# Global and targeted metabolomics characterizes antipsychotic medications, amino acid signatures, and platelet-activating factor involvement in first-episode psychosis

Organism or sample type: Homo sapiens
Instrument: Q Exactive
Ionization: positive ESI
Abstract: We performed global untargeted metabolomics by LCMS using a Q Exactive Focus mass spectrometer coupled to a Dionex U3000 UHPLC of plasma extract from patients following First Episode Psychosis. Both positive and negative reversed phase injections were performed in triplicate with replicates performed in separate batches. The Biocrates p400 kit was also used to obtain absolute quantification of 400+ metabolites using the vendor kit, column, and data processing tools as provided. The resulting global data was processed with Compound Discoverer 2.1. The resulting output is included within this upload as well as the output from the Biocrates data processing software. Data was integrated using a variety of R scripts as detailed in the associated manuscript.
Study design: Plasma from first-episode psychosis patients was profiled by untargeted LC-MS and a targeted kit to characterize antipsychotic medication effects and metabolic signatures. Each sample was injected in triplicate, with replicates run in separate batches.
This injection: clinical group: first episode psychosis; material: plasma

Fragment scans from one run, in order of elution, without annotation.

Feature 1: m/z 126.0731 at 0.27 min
56.9651:100%
67.9350:2%
71.9519:11%
84.9597:61%
93.0365:7%
102.9702:22%
120.9807:12%

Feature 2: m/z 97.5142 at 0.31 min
55.9347:100%
56.9424:5%
56.9651:98%
72.9372:78%
90.9478:33%

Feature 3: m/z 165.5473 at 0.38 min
50.0155:9%
51.0233:4%
51.9403:4%
53.0025:6%
56.9651:100%
57.0702:51%
58.0733:4%
65.9394:6%
73.9912:5%
74.9752:4%
91.0546:4%
118.9627:14%
141.9791:4%

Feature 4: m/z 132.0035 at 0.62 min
53.0025:2%
55.9347:85%
56.0498:2%
56.9352:2%
56.9651:10%
58.0654:2%
62.9294:13%
71.9294:22%
72.9371:37%
72.9980:2%
78.9970:9%
86.0965:17%
87.0442:2%
88.0216:18%
90.9034:8%
90.9477:93%
97.0077:100%
99.0033:34%
107.9506:12%
108.9583:77%
109.9588:2%
113.9636:26%
114.1274:2%
122.0192:60%
125.9610:29%
126.9245:3%
126.9610:2%
132.0037:2%

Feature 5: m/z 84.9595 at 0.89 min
53.0027:3%
56.9651:100%
71.9517:12%
84.9596:22%

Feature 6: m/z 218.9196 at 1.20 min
78.0670:1%
80.9479:8%
82.9449:100%
90.9767:22%
92.9885:1%
115.0893:1%
136.1497:1%

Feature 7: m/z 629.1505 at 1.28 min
62.9820:4%
132.0034:4%
146.0187:2%
293.0978:1%
315.0438:2%
315.0793:16%
337.0193:2%
337.0616:100%
337.1045:1%
338.0639:8%
629.1531:17%

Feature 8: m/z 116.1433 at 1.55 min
53.0025:6%
55.0181:3%
55.0546:2%
55.9350:1%
56.9651:16%
57.0701:3%
57.9351:3%
69.0699:2%
70.0652:100%
71.0491:2%
71.0686:6%
72.0445:2%
76.9809:1%
80.0574:2%
88.0757:3%
93.0366:3%
98.9844:2%
100.1116:2%
116.1433:21%

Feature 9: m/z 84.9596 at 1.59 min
53.0026:11%
56.0498:11%
56.9651:100%
84.9597:15%

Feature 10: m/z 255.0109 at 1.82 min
50.0155:3%
51.0234:6%
53.0389:4%
55.9349:2%
56.9651:100%
63.8957:2%
73.9914:11%
95.0491:3%
158.0272:4%
187.0266:2%
231.9951:25%
232.9979:4%
241.0508:3%
246.9719:2%
250.0053:38%

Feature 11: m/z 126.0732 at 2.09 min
56.9651:100%
71.9519:12%
75.0261:1%
79.0211:1%
84.9597:74%
93.0367:16%
102.9703:28%
120.9808:18%

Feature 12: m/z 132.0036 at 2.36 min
53.0026:2%
55.9348:17%
56.9650:2%
69.0700:3%
71.9293:6%
72.9372:23%
86.0964:100%
87.0998:2%
88.0213:3%
90.9032:3%
90.9477:15%
97.0075:24%
99.0034:7%
107.9503:2%
108.9583:2%
113.9632:2%
122.0189:11%
125.9612:2%

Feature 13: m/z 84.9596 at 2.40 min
56.9651:100%
71.9519:15%
81.0399:4%
84.9597:16%

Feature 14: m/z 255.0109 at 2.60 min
50.0156:5%
51.0233:5%
55.9347:3%
56.9651:100%
73.9914:11%
177.0147:3%
231.9952:32%
250.0058:37%

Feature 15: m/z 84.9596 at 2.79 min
53.0026:3%
56.9651:100%
71.9520:11%
84.9596:22%

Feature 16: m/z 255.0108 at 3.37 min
51.0232:5%
53.0389:3%
55.9346:3%
56.9651:100%
57.0704:2%
73.9914:6%
74.9752:3%
75.0387:2%
79.9235:3%
84.9603:3%
91.0979:3%
95.0489:4%
99.9640:3%
158.0266:4%
165.0177:2%
231.9956:37%
250.0055:36%

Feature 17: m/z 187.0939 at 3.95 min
51.0233:5%
53.0026:5%
55.9347:44%
56.9651:100%
57.0702:45%
64.9767:4%
72.9371:20%
73.9915:9%
88.0216:7%
90.9473:5%
107.0922:5%
187.0938:54%

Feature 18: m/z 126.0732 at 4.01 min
56.9651:100%
71.9519:11%
75.0261:2%
79.0210:2%
84.9597:69%
93.0366:19%
102.9702:25%
120.9809:14%
126.0735:2%

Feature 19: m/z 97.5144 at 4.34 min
55.9347:39%
56.9651:100%
71.9402:2%
72.9371:34%
87.0040:2%
90.9477:20%

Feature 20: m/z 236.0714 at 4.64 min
56.9651:100%
91.9241:7%
138.8285:6%
231.9951:46%
236.0712:27%

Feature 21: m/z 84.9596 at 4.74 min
53.0025:9%
56.9650:100%
71.9517:12%
81.0769:3%
84.9598:17%

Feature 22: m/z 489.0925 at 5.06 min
57.8946:2%
61.0277:2%
62.9821:8%
233.9916:2%
289.0203:2%
411.2866:2%
421.1058:100%
422.1096:13%
489.0939:11%

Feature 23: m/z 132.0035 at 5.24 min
53.0025:8%
55.9347:59%
56.9651:55%
62.9291:7%
64.0728:6%
71.9293:12%
72.9371:89%
78.9970:6%
86.0965:42%
88.0214:14%
90.9030:8%
90.9476:66%
97.0076:100%
99.0033:42%
113.9635:11%
122.0193:73%
125.9613:10%

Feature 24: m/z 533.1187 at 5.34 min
61.9742:4%
62.9820:12%
70.0651:2%
77.9690:2%
103.9843:2%
118.9715:5%
147.0031:1%
207.0234:1%
465.0628:2%
465.1317:100%
465.2006:2%
466.1345:15%
533.1191:27%

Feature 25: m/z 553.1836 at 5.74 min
62.9820:14%
100.8785:2%
103.9847:5%
118.9716:6%
203.0054:3%
207.0547:2%
236.1429:3%
364.9906:3%
553.1850:100%

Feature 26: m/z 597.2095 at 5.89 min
61.9742:6%
62.9820:14%
77.9643:2%
77.9690:6%
103.9845:6%
107.0081:4%
118.9712:23%
162.9978:4%
166.0174:3%
175.1512:2%
191.0283:4%
196.1163:3%
210.2450:3%
441.3568:3%
597.2105:100%

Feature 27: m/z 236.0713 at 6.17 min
56.9651:100%
65.0195:3%
73.9912:7%
91.9234:9%
123.9943:5%
209.8160:5%
231.9948:28%
236.0715:9%

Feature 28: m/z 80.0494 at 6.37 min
53.0025:13%
56.9651:100%
63.9979:6%
80.0495:12%

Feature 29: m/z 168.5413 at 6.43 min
50.0155:7%
51.0233:5%
53.0025:5%
55.0547:3%
56.9651:100%
57.0703:35%
60.9581:3%
73.9912:4%
84.9597:6%
91.9226:4%
101.9316:4%
116.9665:5%
126.9797:3%

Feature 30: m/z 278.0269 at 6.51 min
53.9415:2%
56.9651:100%
73.9913:3%
80.9477:3%
101.9321:4%
187.9849:3%
231.9949:42%
232.9973:3%
236.0717:16%
250.0054:50%
255.0118:3%
